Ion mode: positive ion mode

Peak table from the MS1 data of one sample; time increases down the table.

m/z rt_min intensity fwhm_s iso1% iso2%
404.151 2.71 2.2e1 8 - -
111.022 2.71 1.2e1 4 - -
169.981 2.73 9.5e0 4 - -
173.128 2.73 8.7e0 3 - -
114.976 2.75 1.3e1 3 - -
246.142 2.76 2.0e1 3 - -
149.958 2.76 4.1e0 6 - -
112.962 2.77 9.1e0 8 - -
110.019 2.78 7.1e0 8 - -
147.052 2.78 2.0e0 5 - -
477.234 2.79 3.0e0 4 - -
114.972 2.80 8.1e0 7 - -
145.929 2.82 1.2e1 6 - -
186.956 2.83 2.6e1 4 - -
100.513 2.83 6.1e0 8 - -
233.153 2.85 3.6e1 3 - -
111.984 2.85 9.2e0 6 - -
157.131 2.85 4.1e0 3 - -
113.013 2.86 2.0e0 2 - -
159.964 2.88 8.1e0 5 - -
112.952 2.88 8.1e0 3 - -
398.047 2.89 2.0e0 4 - -
158.001 2.90 1.6e1 9 - -
156.966 2.90 6.1e0 3 - -
114.969 2.91 1.1e1 2 - -
664.336 2.91 2.0e0 4 - -
102.086 2.93 5.1e0 5 - -
115.966 2.94 9.1e0 6 - -
130.010 2.94 7.4e0 6 - -
159.970 2.95 7.1e0 3 - -
332.231 2.96 5.1e0 4 - -
111.523 2.96 3.0e0 5 - -
199.179 2.96 2.0e0 3 - -
111.977 2.97 8.7e0 4 - -
189.054 2.98 9.1e0 2 - -
124.958 2.99 4.1e0 3 - -
130.972 2.99 3.4e1 4 - -
100.509 2.99 8.1e0 6 - -
113.015 3.00 3.0e0 4 - -
197.918 3.00 2.0e0 4 - -
415.211 3.02 3.0e0 5 - -
110.017 3.04 1.0e1 4 - -
117.937 3.04 5.4e0 3 - -
102.012 3.04 7.1e0 6 - -
502.127 3.04 6.1e0 3 - -
206.048 3.05 9.1e0 3 - -
100.507 3.05 8.1e0 3 - -
112.963 3.06 1.2e1 4 - -
136.069 3.06 3.0e0 5 - -
115.970 3.07 9.1e0 3 - -
102.090 3.07 6.1e0 5 - -
165.985 3.08 2.0e0 6 - -
231.170 3.09 2.1e1 4 - -
154.973 3.09 7.1e0 8 - -
142.973 3.09 5.1e0 4 - -
235.148 3.10 3.6e1 3 - -
135.101 3.10 3.0e0 4 - -
229.159 3.11 3.0e1 7 - -
145.927 3.11 9.1e0 4 - -
227.176 3.11 6.1e0 3 - -
144.960 3.11 3.0e0 4 - -
208.961 3.13 3.0e0 5 - -
186.960 3.14 2.6e1 5 - -
139.020 3.14 5.1e0 9 - -
461.236 3.14 3.0e0 4 - -
157.038 3.14 3.0e0 3 - -
158.003 3.15 1.6e1 10 - -
138.974 3.15 5.1e0 4 - -
450.190 3.16 7.1e0 3 - -
461.236 3.16 3.0e0 4 - -
162.060 3.19 4.1e0 3 - -
261.139 3.19 4.1e0 4 - -
223.113 3.20 8.1e0 2 - -
126.958 3.23 7.1e0 5 - -
111.022 3.24 2.1e1 26 - -
116.975 3.24 2.0e0 4 - -
145.931 3.26 1.2e1 7 - -
112.956 3.26 9.1e0 6 - -
113.024 3.26 3.5e0 3 - -
111.518 3.27 3.0e0 4 - -
149.957 3.28 5.1e0 6 - -
171.155 3.29 5.1e0 5 - -
117.940 3.31 6.5e0 5 - -
187.955 3.31 4.1e0 7 - -
139.029 3.31 4.1e0 6 - -
158.007 3.31 1.4e1 4 - -
169.051 3.32 1.3e1 2 - -
757.222 3.34 2.7e1 2 - -
144.979 3.34 3.0e0 5 - -
154.983 3.35 6.1e0 3 - -
169.977 3.37 7.1e0 7 - -
102.503 3.37 2.1e0 4 - -
111.986 3.39 1.1e1 14 - -
182.963 3.40 1.1e1 2 - -
128.034 3.40 3.0e0 4 - -
143.948 3.42 3.0e0 3 - -
141.003 3.43 2.0e0 5 - -
145.928 3.45 1.2e1 3 - -
112.960 3.45 6.9e0 4 - -
789.235 3.46 6.1e0 3 - -
139.024 3.46 6.1e0 4 - -
788.239 3.47 7.1e0 5 - -
100.506 3.47 4.1e0 4 - -
199.174 3.48 5.1e0 3 - -
129.999 3.48 5.1e0 3 - -
102.016 3.49 8.1e0 5 - -
156.970 3.51 8.1e0 5 - -
339.107 3.52 5.1e0 6 - -
102.129 3.52 3.0e0 5 - -
115.973 3.53 9.1e0 6 - -
128.028 3.53 2.0e0 5 - -
110.020 3.53 1.3e1 12 - -
233.990 3.55 1.3e1 3 - -
594.790 3.55 1.1e1 3 - -
116.072 3.55 3.0e0 5 - -
101.041 3.55 2.0e0 7 - -
438.186 3.56 1.7e1 2 - -
145.925 3.56 7.5e0 4 - -
139.989 3.57 7.4e0 4 - -
158.002 3.58 1.8e1 9 - -
295.137 3.59 1.5e1 4 - -
680.077 3.60 2.6e1 3 - -
597.170 3.60 8.1e0 4 - -
586.185 3.60 7.6e0 3 - -
139.991 3.60 5.1e0 4 - -
112.019 3.61 7.1e0 4 - -
610.114 3.61 5.1e0 4 - -
139.031 3.61 4.1e0 4 - -
579.143 3.62 3.6e1 4 - -
130.158 3.64 9.1e0 3 - -
169.985 3.64 8.5e0 4 - -
111.518 3.64 3.0e0 4 - -
467.123 3.65 3.2e1 6 - -
115.969 3.65 1.0e1 5 - -
208.942 3.66 4.1e0 10 - -
111.021 3.67 2.9e1 24 - -
368.133 3.68 5.1e0 5 - -
644.283 3.68 3.0e0 4 - -
130.005 3.69 6.1e0 5 - -
142.964 3.69 5.1e0 6 - -
111.523 3.69 3.0e0 5 - -
115.118 3.69 3.0e0 5 - -
202.958 3.70 3.0e0 6 - -
450.238 3.71 2.0e0 4 - -
112.960 3.72 8.8e0 4 - -
129.956 3.73 3.0e0 3 - -
130.010 3.74 4.1e0 6 - -
112.014 3.75 1.2e1 5 - -
100.505 3.76 8.1e0 6 - -
159.966 3.76 7.6e0 5 - -
102.016 3.76 7.5e0 6 - -
102.092 3.76 6.1e0 8 - -
115.968 3.77 1.1e1 7 - -
110.022 3.77 1.0e1 4 - -
488.284 3.78 2.0e0 3 - -
186.959 3.80 3.0e1 8 - -
597.151 3.80 2.2e1 2 - -
221.081 3.80 3.0e0 3 - -
680.064 3.81 3.2e1 5 - -
158.004 3.81 1.7e1 20 - -
582.689 3.81 1.1e1 3 - -
114.976 3.81 8.1e0 4 - -
149.946 3.81 5.1e0 4 - -
186.958 3.83 2.5e1 11 - -
139.986 3.84 5.1e0 3 - -
603.131 3.86 3.2e1 4 49 -
564.134 3.86 2.2e1 2 - -
634.579 3.86 1.3e1 4 - -
1163.284 3.86 1.1e1 4 - -
112.955 3.86 5.1e0 5 - -
112.019 3.87 1.1e1 4 - -
130.970 3.89 3.6e1 2 - -
145.936 3.90 1.1e1 5 - -
385.129 3.92 2.2e1 3 - -
333.046 3.92 2.2e1 4 - -
634.148 3.92 1.2e1 3 - -
773.221 3.92 8.1e0 3 - -
358.992 3.92 6.1e0 5 - -
111.020 3.93 2.6e1 17 - -
610.803 3.93 1.1e1 4 - -
114.974 3.93 7.1e0 5 - -
139.027 3.95 5.1e0 3 - -
130.013 3.96 9.1e0 3 - -
640.281 3.97 1.4e1 4 - -
757.241 3.97 3.7e1 4 - -
137.959 3.99 2.0e0 4 - -
338.053 4.00 1.3e1 4 - -
126.961 4.00 6.1e0 8 - -
128.957 4.01 3.3e1 10 - -
355.069 4.01 1.3e1 5 - -
114.968 4.01 7.1e0 4 - -
115.965 4.02 8.5e0 4 - -
207.142 4.03 1.5e1 3 - -
159.971 4.03 1.0e1 3 - -
303.879 4.03 4.1e0 4 - -
112.017 4.04 1.1e1 5 - -
110.015 4.05 1.0e1 6 - -
452.236 4.06 1.2e1 4 - -
596.165 4.06 1.1e1 4 - -
102.093 4.06 4.1e0 6 - -
433.111 4.07 2.2e1 5 - -
112.961 4.07 9.1e0 4 - -
727.216 4.08 3.6e1 3 57 -
158.006 4.08 2.1e1 7 - -
139.981 4.08 9.1e0 5 - -
293.066 4.08 3.5e1 2 - -
788.236 4.09 1.2e1 3 - -
337.066 4.09 1.0e1 4 - -
612.187 4.10 1.8e1 4 - -
613.175 4.10 8.2e0 4 - -
140.959 4.10 5.1e0 8 - -
111.980 4.11 8.1e0 6 - -
111.985 4.12 1.3e1 8 - -
143.954 4.12 5.1e0 5 - -
154.989 4.13 1.1e1 3 - -
115.966 4.13 9.9e0 3 - -
592.112 4.15 2.6e1 3 - -
112.955 4.16 7.1e0 4 - -
130.017 4.16 6.1e0 4 - -
664.080 4.17 3.5e1 5 - -
141.959 4.17 3.1e1 17 - -
666.121 4.17 4.1e0 3 - -
113.968 4.18 3.7e1 4 - -
112.017 4.18 1.2e1 5 - -
644.333 4.19 5.1e0 3 - -
233.069 4.19 3.0e0 4 - -
102.021 4.20 1.0e1 5 - -
241.892 4.20 7.1e0 4 - -
461.504 4.20 2.0e0 4 - -
114.969 4.22 7.1e0 7 - -
111.020 4.23 2.7e1 14 - -
145.932 4.24 9.1e0 5 - -
117.959 4.24 7.1e0 4 - -
102.017 4.25 6.5e0 6 - -
618.147 4.27 2.2e1 4 - -
159.967 4.27 6.1e0 4 - -
690.098 4.28 1.1e1 4 - -
1244.233 4.29 2.9e1 5 - -
1211.330 4.29 1.4e1 3 - -
115.965 4.29 9.1e0 7 - -
325.050 4.30 1.5e1 3 - -
171.998 4.30 1.0e1 3 - -
139.021 4.30 4.1e0 4 - -
627.173 4.31 4.1e0 6 - -
117.936 4.34 6.4e0 9 - -
741.212 4.36 1.5e1 4 - -
147.046 4.38 1.6e1 3 - -
536.236 4.38 1.1e1 3 - -
100.513 4.38 8.1e0 3 - -
756.205 4.39 3.0e1 5 - -
197.083 4.39 2.8e1 3 - -
110.017 4.39 1.2e1 5 - -
406.556 4.39 1.2e1 2 - -
225.159 4.41 6.1e0 2 - -
841.138 4.41 2.8e1 3 - -
803.229 4.41 1.2e1 3 - -
791.418 4.41 8.7e0 2 - -
111.517 4.41 4.1e0 5 - -
139.025 4.41 4.1e0 4 - -
559.056 4.42 2.9e1 3 - -
840.124 4.42 2.1e1 4 - -
785.198 4.42 1.5e1 4 - -
126.958 4.42 5.1e0 5 - -
579.184 4.43 2.8e1 5 - -
219.103 4.43 2.0e1 4 - -
149.955 4.43 4.1e0 4 - -
112.969 4.44 8.7e0 3 - -
100.509 4.45 8.1e0 3 - -
359.184 4.45 5.1e0 4 - -
143.963 4.46 8.1e0 4 - -
130.016 4.46 8.1e0 5 - -
112.017 4.46 1.3e1 4 - -
396.012 4.46 4.1e0 2 - -
303.051 4.47 4.1e0 3 - -
611.160 4.49 2.9e1 3 - -
140.991 4.49 6.1e0 4 - -
102.096 4.49 4.1e0 5 - -
112.019 4.50 1.5e1 5 - -
737.083 4.50 1.1e1 4 - -
169.984 4.51 1.3e1 4 - -
738.390 4.51 5.1e0 3 - -
165.985 4.51 4.1e0 4 - -
685.154 4.52 2.5e1 5 - -
177.054 4.52 4.1e0 3 - -
116.978 4.52 4.1e0 6 - -
715.146 4.53 2.2e1 4 - -
514.922 4.53 1.1e1 4 - -
320.094 4.53 7.1e0 5 - -
465.237 4.53 2.0e0 4 - -
171.992 4.54 7.1e0 5 - -
178.993 4.54 3.0e0 5 - -
184.981 4.55 6.1e0 6 - -
597.187 4.56 1.9e1 3 - -
159.964 4.56 9.1e0 5 - -
147.967 4.56 4.1e0 7 - -
139.034 4.56 4.1e0 2 - -
145.931 4.57 1.1e1 5 - -
102.019 4.57 8.1e0 3 - -
609.193 4.57 1.4e1 3 - -
186.956 4.58 3.5e1 5 - -
100.009 4.58 2.2e0 4 - -
110.017 4.59 7.1e0 4 - -
100.510 4.59 7.1e0 14 - -
117.932 4.59 5.1e0 5 - -
593.153 4.60 1.4e1 4 - -
578.143 4.60 5.1e0 4 - -
201.011 4.60 4.1e0 6 - -
597.152 4.61 4.1e0 4 - -
241.884 4.62 5.5e0 5 - -
158.007 4.63 1.7e1 7 - -
233.082 4.63 1.5e1 3 - -
111.980 4.63 1.3e1 6 - -
107.070 4.63 4.1e0 3 - -
186.964 4.64 3.1e1 5 - -
566.269 4.64 1.1e1 3 - -
128.955 4.65 3.6e1 4 - -
671.196 4.65 8.8e0 5 - -
102.096 4.65 6.1e0 4 - -
616.311 4.65 2.0e0 4 - -
110.020 4.66 1.5e1 15 - -
169.982 4.66 1.2e1 5 - -
137.990 4.66 3.0e0 4 - -
564.279 4.67 6.1e0 5 - -
615.309 4.67 3.0e0 6 - -
305.991 4.68 1.3e1 3 - -
280.065 4.68 1.0e1 3 - -
127.037 4.68 3.0e0 3 - -
145.930 4.68 1.2e1 3 - -
627.171 4.68 6.1e0 3 - -
151.079 4.68 3.0e0 3 - -
154.991 4.70 1.2e1 2 - -
114.972 4.71 1.3e1 6 - -
672.127 4.71 3.0e0 3 - -
669.162 4.72 4.2e0 5 - -
186.959 4.73 3.0e1 6 - -
577.157 4.73 2.3e1 7 - -
655.198 4.74 3.6e1 3 - -
625.186 4.74 1.5e1 6 - -
113.018 4.75 5.1e0 7 - -
481.977 4.75 3.7e0 4 - -
176.964 4.75 2.0e0 5 - -
158.002 4.76 1.5e1 7 - -
114.978 4.76 9.0e0 6 - -
111.021 4.79 3.6e1 22 - -
578.156 4.80 7.1e0 5 - -
143.044 4.80 5.1e0 5 - -
114.973 4.81 1.3e1 4 - -
117.936 4.81 6.1e0 3 - -
143.957 4.81 5.1e0 4 - -
757.998 4.82 5.1e0 4 - -
236.944 4.83 8.1e0 5 - -
758.708 4.83 3.0e0 4 - -
679.096 4.85 1.6e1 5 - -
159.967 4.85 1.1e1 2 - -
195.061 4.85 9.9e0 3 - -
854.143 4.85 2.9e1 5 - -
595.166 4.85 2.2e1 5 - -
815.192 4.85 1.1e1 3 - -
742.995 4.85 9.1e0 5 - -
840.137 4.85 6.1e0 5 - -
782.682 4.86 1.9e1 3 - -
414.069 4.86 1.7e1 3 - -
399.067 4.86 9.1e0 3 - -
112.964 4.86 8.7e0 4 - -
797.677 4.87 2.5e1 3 - -
1541.443 4.87 1.7e1 3 - -
649.095 4.88 2.5e1 5 42 -
770.172 4.88 2.0e1 4 - -
824.653 4.88 1.1e1 4 - -
102.089 4.90 9.1e0 3 - -
171.149 4.90 4.1e0 5 - -
445.106 4.91 3.0e0 6 - -
141.959 4.93 3.5e1 9 - -
117.942 4.93 8.7e0 5 - -
717.203 4.94 1.5e1 4 - -
428.115 4.94 3.0e0 3 - -
677.210 4.96 2.2e1 2 - -
581.158 4.96 2.0e1 3 - -
495.132 4.96 9.1e0 6 - -
117.966 4.96 6.1e0 3 - -
114.969 4.97 1.3e1 7 - -
102.096 4.98 6.1e0 2 - -
391.302 4.98 2.0e0 5 - -
112.961 5.00 1.3e1 7 - -
159.964 5.00 1.0e1 10 - -
671.188 5.01 2.8e1 5 - -
110.021 5.01 1.6e1 4 - -
115.967 5.01 1.2e1 6 - -
510.242 5.01 9.1e0 5 - -
209.156 5.02 2.1e1 5 - -
126.954 5.02 7.1e0 3 - -
565.159 5.03 1.0e1 5 - -
331.090 5.04 1.6e1 4 - -
569.327 5.05 1.6e1 3 - -
493.131 5.05 1.6e1 3 - -
130.004 5.05 6.1e0 3 - -
596.145 5.05 4.1e0 5 - -
158.005 5.06 2.0e1 9 - -
184.985 5.06 6.3e0 5 - -
131.083 5.07 5.1e0 3 - -
